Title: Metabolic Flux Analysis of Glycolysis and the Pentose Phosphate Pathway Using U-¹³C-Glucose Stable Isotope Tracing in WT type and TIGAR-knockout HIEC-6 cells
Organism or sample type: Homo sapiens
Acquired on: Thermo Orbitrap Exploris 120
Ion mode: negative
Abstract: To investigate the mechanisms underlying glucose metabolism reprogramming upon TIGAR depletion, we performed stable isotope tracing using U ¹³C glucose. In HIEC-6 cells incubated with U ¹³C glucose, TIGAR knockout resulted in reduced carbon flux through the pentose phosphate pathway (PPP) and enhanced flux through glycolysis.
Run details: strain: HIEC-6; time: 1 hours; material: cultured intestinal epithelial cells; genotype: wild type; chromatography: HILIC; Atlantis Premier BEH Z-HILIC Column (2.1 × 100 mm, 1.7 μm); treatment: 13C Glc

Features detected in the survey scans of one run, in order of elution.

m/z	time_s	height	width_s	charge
83.025	89	1.7e5	5	-
141.017	90	1.3e6	2	-
146.966	90	5.2e5	4	-
114.934	90	4.0e5	2	-
116.972	90	2.5e5	5	-
271.940	90	2.4e5	61	-
118.927	90	2.5e5	3	-
194.906	91	1.6e6	2	-
159.939	91	4.4e5	2	-
143.991	91	1.9e5	5	-
235.974	92	1.7e6	4	-
114.934	92	4.0e5	1	-
234.992	92	2.8e5	3	1
118.927	92	2.5e5	3	-
163.840	92	1.7e5	2	-
209.046	93	7.0e5	4	1
114.934	93	3.8e5	2	-
85.004	93	2.8e5	3	-
120.032	93	1.8e5	8	-
208.119	94	4.8e5	3	-
168.989	94	7.2e5	4	-
144.866	94	3.8e5	1	-
146.863	94	2.5e5	1	-
112.052	94	2.0e5	8	-
173.882	94	6.0e5	1	-
216.880	94	4.3e5	2	-
190.859	94	3.2e5	1	-
115.921	94	3.1e5	1	-
192.856	94	2.2e5	1	-
171.885	95	1.7e6	1	-
217.878	95	1.0e6	2	-
245.886	95	4.0e5	3	-
541.816	95	3.9e5	3	-
371.861	95	3.4e5	4	-
642.769	95	2.2e5	3	-
486.876	96	6.6e5	3	-
571.854	96	5.8e5	3	-
672.806	96	4.6e5	3	-
120.032	96	2.3e5	7	-
472.813	96	2.1e5	3	-
280.867	96	1.7e5	3	-
212.075	96	1.7e5	23	-
518.824	96	1.7e5	2	-
154.916	96	1.7e5	3	-
401.899	96	1.2e6	3	-
168.989	96	1.0e6	4	-
201.906	96	9.6e5	4	-
456.839	96	4.6e5	3	-
134.895	96	4.6e5	2	-
162.914	96	3.2e5	2	-
757.783	96	2.9e5	2	-
151.913	96	2.7e5	2	-
626.794	96	2.5e5	3	-
323.813	96	2.3e5	3	-
688.779	96	2.2e5	2	-
210.946	96	1.6e5	3	-
247.898	96	1.4e6	3	-
231.944	96	1.1e6	3	-
115.921	96	9.1e5	2	-
587.828	96	5.4e5	3	-
557.791	96	2.8e5	2	-
741.809	96	2.0e5	2	-
201.071	97	7.1e5	3	1
502.850	97	4.4e5	3	-
417.873	97	4.0e5	3	-
656.831	97	3.1e5	2	-
217.854	97	2.6e5	2	-
286.884	97	2.0e5	4	-
336.973	97	1.7e5	3	-
203.087	97	1.5e6	3	-
334.978	97	4.1e5	2	-
316.921	97	4.5e5	4	-
773.757	97	1.8e5	3	-
603.802	97	1.8e5	3	-
235.844	97	4.0e5	4	-
227.202	97	1.9e5	14	-
73.029	98	3.3e5	13	-
241.923	98	2.1e5	5	-
171.885	98	1.7e6	2	-
217.878	98	1.2e6	2	-
173.882	98	5.7e5	2	-
216.880	98	4.9e5	2	-
219.875	98	3.8e5	2	-
125.892	98	3.4e5	2	-
240.925	98	2.2e5	5	-
190.859	98	3.3e5	2	-
146.863	98	2.5e5	1	-
144.866	99	3.7e5	1	-
192.856	99	2.1e5	2	-
135.895	99	2.4e5	6	-
194.906	99	1.1e6	1	-
136.892	99	6.2e5	5	-
119.947	99	2.9e5	5	-
154.947	100	2.1e5	3	-
85.029	101	3.6e5	4	-
117.929	101	6.8e5	3	-
129.019	101	2.6e5	2	-
114.934	101	3.2e5	3	-
191.984	102	2.3e5	43	-
190.054	102	1.9e5	5	-
194.906	102	1.5e6	6	-
146.966	102	5.7e5	1	-
159.939	102	3.7e5	4	-
170.833	102	1.9e5	5	-
178.051	103	2.9e5	2	-
172.958	103	1.7e5	20	-
146.966	104	5.2e5	5	-
117.929	104	6.9e5	4	-
154.947	104	2.2e5	10	-
118.927	104	2.1e5	6	-
178.051	104	2.7e5	2	-
191.984	104	2.6e5	2	-
217.003	104	5.9e5	8	-
135.895	104	1.8e5	1	-
118.927	105	1.8e5	2	-
234.976	105	1.7e6	8	-
191.984	105	2.7e5	2	-
158.939	106	1.3e6	1	-
85.004	106	3.7e5	18	-
143.991	106	2.6e5	8	-
194.906	106	1.4e6	1	-
151.026	106	3.1e5	1	-
234.976	107	1.8e6	1	-
141.017	107	1.6e6	9	-
116.972	107	3.0e5	6	-
143.991	107	2.6e5	2	-
141.017	107	1.6e6	3	-
194.906	107	1.3e6	5	-
151.026	109	1.0e6	3	1
229.930	109	2.5e5	30	-
142.925	109	2.4e5	11	-
250.951	109	2.1e5	3	-
191.984	110	3.2e5	4	-
136.892	110	3.0e5	1	-
146.966	110	4.5e5	1	-
159.939	110	4.2e5	4	-
271.940	110	2.4e5	29	-
117.929	111	5.8e5	3	-
120.032	111	1.8e5	12	-
142.925	111	3.5e5	2	-
191.984	111	3.3e5	2	-
114.949	111	2.4e5	22	-
186.114	111	3.9e5	4	1
136.892	112	3.1e5	3	-
201.025	112	5.0e5	13	-
146.966	112	4.9e5	3	-
236.971	113	8.6e5	17	-
143.991	113	2.9e5	8	-
168.836	113	2.3e5	6	-
159.939	114	4.8e5	3	-
170.833	114	3.6e5	6	-
154.947	114	1.8e5	1	-
141.017	114	1.7e6	3	-
194.906	114	1.3e6	3	-
85.004	114	2.9e5	1	-
146.966	114	4.8e5	4	-
192.044	114	1.8e5	4	-
136.892	114	2.6e5	1	-
168.989	115	5.4e5	8	-
201.025	115	5.3e5	18	-
141.017	115	1.7e6	2	-
168.836	115	2.5e5	2	-
191.984	115	3.8e5	4	-
142.925	116	5.1e5	4	-
154.947	116	1.7e5	7	-
141.017	118	1.7e6	2	-
267.073	118	1.0e6	4	1
216.854	118	1.8e5	2	-
217.003	119	1.0e6	14	-
168.836	119	2.8e5	5	-
119.947	119	1.8e5	2	-
134.895	120	5.2e5	1	-
143.991	120	2.6e5	3	-
141.017	121	1.8e6	7	-
116.972	121	3.1e5	7	-
168.989	122	4.6e5	1	-
168.836	122	3.1e5	4	-
194.906	122	1.0e6	3	-
119.947	122	2.1e5	4	-
120.032	122	1.8e5	10	-
165.837	122	1.8e5	12	-
142.925	123	6.2e5	2	-
211.929	123	2.3e5	29	-
168.989	123	4.4e5	1	-
204.942	123	1.8e5	9	-
117.929	124	4.3e5	5	-
182.013	124	2.0e5	4	-
191.984	124	3.7e5	4	1
134.895	124	5.8e5	1	-
317.977	124	1.9e5	23	1
146.966	125	4.4e5	5	-
168.989	125	4.5e5	4	-
164.072	125	2.3e5	1	-
141.017	126	1.7e6	5	-
217.003	126	1.1e6	22	-
165.837	126	2.1e5	6	-
216.854	126	1.9e5	13	-
117.929	127	4.8e5	1	-
194.906	128	1.5e6	4	-
238.913	128	7.1e5	21	-
168.836	128	3.7e5	4	-
146.966	128	3.8e5	2	-
142.925	128	1.0e6	17	-
117.929	128	5.4e5	5	-
221.113	128	5.1e5	3	1
136.892	128	4.2e5	5	-
120.032	128	1.9e5	8	-
161.914	128	1.9e5	11	-
246.075	129	1.7e6	5	-
445.092	129	4.2e5	4	-
222.030	129	4.2e5	5	-
528.092	129	2.3e5	4	1
527.095	129	1.9e5	4	-
446.089	129	8.6e5	4	-
280.013	129	6.1e5	5	1
115.921	129	2.4e5	4	-
348.986	129	2.0e5	5	1
633.150	129	1.8e5	3	1
550.149	129	1.7e5	2	-
385.070	129	1.7e5	4	1
165.075	129	1.5e6	4	1
351.133	129	1.4e6	3	1
292.943	129	1.1e6	4	1
341.031	129	1.0e6	5	-
422.045	129	6.1e5	3	1
161.936	129	4.8e5	17	1
319.962	129	3.4e5	4	1
194.906	130	1.3e6	1	-
249.049	130	6.7e5	4	1
100.934	130	3.0e5	3	-
316.987	130	2.4e5	5	-
99.926	130	2.0e5	40	-
342.029	130	2.0e5	5	-
299.936	130	1.7e5	4	-
134.895	130	1.2e6	2	-
72.009	130	3.0e5	4	-
322.061	130	2.6e5	5	-
299.021	130	2.6e5	5	1
551.147	130	2.4e5	3	1
237.916	130	1.9e5	15	-
281.010	130	1.8e5	4	-
159.939	130	1.1e6	37	1
340.034	130	5.0e5	5	-
204.942	130	2.3e5	9	-
247.078	130	2.2e5	5	-
433.136	130	2.1e5	4	-
115.040	130	5.8e5	2	1
304.979	130	3.7e5	9	-
114.949	130	3.5e5	12	-
103.040	130	1.7e5	6	-
141.929	131	2.4e5	15	-
243.160	131	1.7e5	4	-
141.017	131	1.4e6	2	-
194.906	132	1.5e6	3	-
168.836	132	4.5e5	2	-
73.029	132	2.0e5	38	-
191.984	132	4.0e5	6	-
146.966	133	4.6e5	2	-
190.859	133	1.8e5	3	-
141.017	133	1.6e6	2	-
170.833	133	6.6e5	6	1
201.025	133	4.8e5	12	-
144.866	133	2.1e5	4	-
174.829	133	1.9e5	7	-
146.966	134	4.6e5	2	-
114.949	134	2.8e5	3	-
117.929	134	5.0e5	4	-
188.046	135	2.0e5	1	-
120.032	135	1.9e5	3	-
293.043	135	2.7e5	5	-
317.148	135	2.6e5	4	1
153.031	135	1.7e5	3	-
298.130	136	2.0e5	13	-
243.062	136	6.2e5	3	1
115.921	136	2.9e5	2	-
213.094	136	2.1e5	5	-
288.077	136	3.7e5	5	1
258.958	136	1.3e6	4	1
146.966	136	5.9e5	2	-
215.065	136	5.7e5	4	-
306.049	136	5.0e5	5	1
100.934	136	4.4e5	3	-
285.977	136	3.9e5	4	-
253.145	136	3.3e5	5	1
365.167	136	2.1e5	3	1
412.105	136	2.0e5	4	-
212.090	137	1.8e6	5	-
117.929	137	5.7e5	2	-
209.155	137	5.6e5	5	1
531.197	137	3.2e5	3	-
530.199	137	2.2e5	3	-
379.118	137	2.2e5	4	1
272.099	137	1.9e5	5	-
299.138	137	1.7e5	3	-
354.076	137	1.2e6	3	1
377.123	137	7.6e5	3	-
449.194	137	7.1e5	3	1
168.989	137	4.9e5	4	-
317.102	137	4.8e5	3	1
448.196	137	2.5e5	3	-
240.992	137	1.8e5	4	-
381.095	137	1.7e5	3	-
194.906	137	1.6e6	6	-
246.028	137	6.2e5	5	-
265.037	137	4.6e5	5	-
188.046	137	3.8e5	4	1
460.123	137	3.6e5	4	-
283.003	137	3.6e5	5	1
265.148	137	2.7e5	5	1
248.024	137	2.3e5	5	-
353.078	137	2.2e5	4	-
308.045	137	2.1e5	6	-
222.982	137	1.9e5	4	-
542.126	137	1.7e5	5	1
307.047	137	1.3e6	5	-
146.966	137	5.1e5	2	-
459.126	137	2.7e5	4	-
247.026	137	2.2e5	4	-
293.175	138	2.5e5	5	-
541.129	138	1.9e5	5	-
158.939	139	1.8e6	12	-
191.984	140	4.0e5	2	-
117.929	141	4.7e5	2	-
119.947	141	1.7e5	3	-
168.836	141	4.8e5	5	-
191.984	142	3.9e5	9	-
168.989	142	3.5e5	2	-
216.854	142	1.8e5	10	-
141.017	142	1.7e6	9	-
194.906	143	1.4e6	2	-
143.991	143	2.1e5	7	-
201.025	143	4.5e5	9	-
168.836	143	5.1e5	3	-
119.947	143	1.8e5	5	-
120.032	143	1.8e5	4	-
190.859	143	1.7e5	9	-
136.892	144	3.3e5	3	-
242.078	144	2.5e5	3	1
116.972	144	3.3e5	7	-
168.836	145	4.9e5	2	-
248.951	145	1.7e5	7	-
214.016	146	2.6e5	6	-
212.090	146	7.3e5	1	-
142.925	146	5.0e5	6	-
166.018	146	1.1e6	4	-
216.990	146	2.6e5	7	-
287.014	146	1.7e5	5	-
132.012	147	7.2e5	1	-
224.907	147	6.3e5	6	1
260.883	147	3.6e5	7	-
135.895	147	1.9e5	17	-
239.070	147	5.8e5	3	-
171.078	147	4.3e5	2	1
306.049	147	3.6e5	5	-
188.046	147	1.9e5	5	-
132.012	147	8.3e5	4	1
356.001	147	4.2e5	4	-
285.089	147	3.3e5	4	1
283.003	147	3.3e5	5	1
94.981	147	2.8e5	2	-
320.025	147	2.2e5	3	-
212.090	148	1.0e6	4	-
307.047	148	9.3e5	5	1
283.164	148	7.1e5	3	1
209.155	148	5.0e5	5	-
246.028	148	4.7e5	5	1
265.037	148	3.4e5	5	-
317.102	148	2.9e5	3	1
449.194	148	2.7e5	2	1
285.977	148	2.7e5	4	-
247.026	148	2.5e5	4	-
226.904	148	2.3e5	6	-
288.077	148	2.2e5	4	-
451.118	148	2.0e5	4	1
222.982	148	1.9e5	4	-
460.123	148	1.9e5	3	-
194.906	148	1.7e6	9	-
131.091	148	1.3e6	4	1
378.121	148	1.3e6	3	1
258.958	148	1.3e6	4	1
354.076	148	7.2e5	3	1
380.046	148	4.4e5	3	1
168.989	148	4.1e5	5	-
100.934	148	3.7e5	4	-
377.123	148	3.3e5	3	-
115.921	148	3.2e5	4	-
114.934	148	2.9e5	22	-
262.880	148	2.5e5	7	-
125.875	148	2.4e5	6	-
293.175	148	2.1e5	5	-
215.065	148	1.7e5	4	-
157.037	149	5.1e5	2	-
94.981	149	2.4e5	1	-
316.890	149	1.8e5	7	-
117.929	149	5.6e5	4	-
136.892	149	5.4e5	8	-
195.906	149	2.6e5	17	-
261.041	149	1.8e5	4	-
225.065	149	2.1e5	4	1
85.004	150	4.0e5	53	-
